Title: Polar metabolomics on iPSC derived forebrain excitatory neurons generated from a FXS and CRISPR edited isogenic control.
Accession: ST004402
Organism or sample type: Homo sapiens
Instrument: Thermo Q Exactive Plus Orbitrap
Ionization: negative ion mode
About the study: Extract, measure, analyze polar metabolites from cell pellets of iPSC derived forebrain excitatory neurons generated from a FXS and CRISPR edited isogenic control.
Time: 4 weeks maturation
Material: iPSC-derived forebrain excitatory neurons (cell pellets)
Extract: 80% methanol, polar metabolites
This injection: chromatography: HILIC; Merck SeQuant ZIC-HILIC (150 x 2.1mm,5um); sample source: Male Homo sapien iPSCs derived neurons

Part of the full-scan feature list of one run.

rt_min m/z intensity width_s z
7.21 166.053 8.8e5 22 -
7.31 135.029 3.1e6 7 -
7.33 83.024 1.2e6 32 -
7.33 91.029 6.9e5 13 -
7.33 82.040 3.1e5 40 -
7.38 164.038 2.6e5 20 -
7.48 226.996 5.7e5 16 1
7.48 197.807 3.8e5 14 -
7.48 195.810 2.6e5 20 -
7.50 120.056 6.3e5 32 -
7.50 215.032 4.9e5 13 -
7.50 134.894 4.8e5 22 -
7.50 105.045 4.2e5 32 -
7.50 293.176 3.3e5 13 1
7.53 106.040 7.5e6 33 -
7.53 121.051 8.5e5 29 1
7.53 163.024 8.3e5 10 1
7.53 148.051 8.1e5 53 -
7.53 91.029 8.0e5 19 -
7.53 134.035 7.0e5 42 -
7.53 80.915 6.4e5 16 -
7.53 78.918 5.3e5 14 -
7.53 103.002 4.3e5 10 -
7.55 135.029 3.8e6 10 1
7.55 208.934 1.8e6 13 -
7.55 210.931 8.0e5 12 -
7.57 245.043 4.4e5 10 1
7.57 258.921 2.6e5 23 -
7.57 293.055 2.6e5 9 1
7.57 330.919 2.6e5 12 1
7.60 80.964 6.6e5 82 -
7.60 312.909 4.1e5 13 1
7.60 138.874 3.5e5 12 -
7.60 136.876 3.3e5 12 -
7.60 288.909 3.7e5 23 -
7.62 232.924 1.1e6 22 -
7.62 286.912 8.8e5 13 -
7.62 122.071 7.4e5 13 1
7.62 292.104 5.3e5 10 1
7.62 166.061 3.2e5 16 -
7.65 285.046 7.1e5 21 -
7.67 219.045 2.4e6 23 -
7.67 181.071 1.4e6 23 -
7.67 78.958 6.1e5 19 -
7.67 169.097 3.4e5 23 -
7.69 198.954 3.5e5 22 -
7.74 246.057 4.8e5 19 1
7.79 126.935 9.8e5 29 -
7.79 128.932 6.5e5 28 -
7.79 82.945 4.3e5 30 -
7.79 84.942 2.9e5 29 -
7.82 128.891 3.5e6 16 1
7.82 96.968 3.3e6 22 -
7.82 92.927 2.6e6 20 -
7.82 94.924 1.9e6 20 -
7.82 132.885 1.6e6 16 1
7.82 146.866 9.5e5 15 -
7.82 144.869 9.4e5 16 -
7.82 98.966 9.3e5 23 -
7.82 117.018 4.7e5 13 -
7.82 290.088 3.7e5 13 1
7.82 148.863 3.6e5 15 -
7.84 164.839 1.9e6 20 -
7.84 162.841 1.9e6 20 -
7.84 166.834 7.8e5 20 -
7.84 75.007 5.8e5 46 -
7.84 168.831 3.0e5 19 -
7.86 217.048 6.8e6 23 1
7.86 208.934 2.2e6 6 -
7.86 163.839 1.3e6 26 -
7.86 165.836 1.2e6 26 -
7.86 210.931 9.6e5 6 -
7.86 167.833 3.9e5 26 -
7.86 172.957 3.8e5 25 -
7.86 211.973 3.5e5 6 -
7.87 308.099 1.2e6 7 1
7.87 377.086 3.2e5 16 1
7.87 328.169 2.6e5 9 1
7.89 142.050 8.3e5 27 1
7.89 275.054 2.9e5 9 1
7.89 280.104 2.6e5 23 -
7.89 152.871 2.6e5 29 -
7.89 293.176 3.3e5 9 1
7.91 215.032 8.2e6 13 1
7.91 237.124 6.3e5 40 1
7.91 246.922 4.3e5 10 -
7.91 132.867 3.4e5 45 -
7.91 248.919 3.1e5 10 -
7.91 170.832 2.6e5 12 -
7.92 226.996 6.4e5 13 -
7.94 118.040 4.0e5 7 -
7.96 89.023 6.6e5 163 -
7.98 178.006 2.6e5 13 -
8.01 176.009 7.4e5 13 -
8.03 118.050 2.0e7 16 1
8.06 195.050 4.7e6 14 1
8.06 74.023 1.8e6 20 1
8.06 72.008 3.0e5 16 -
8.08 259.091 1.3e6 10 1
8.08 203.028 2.8e5 13 -
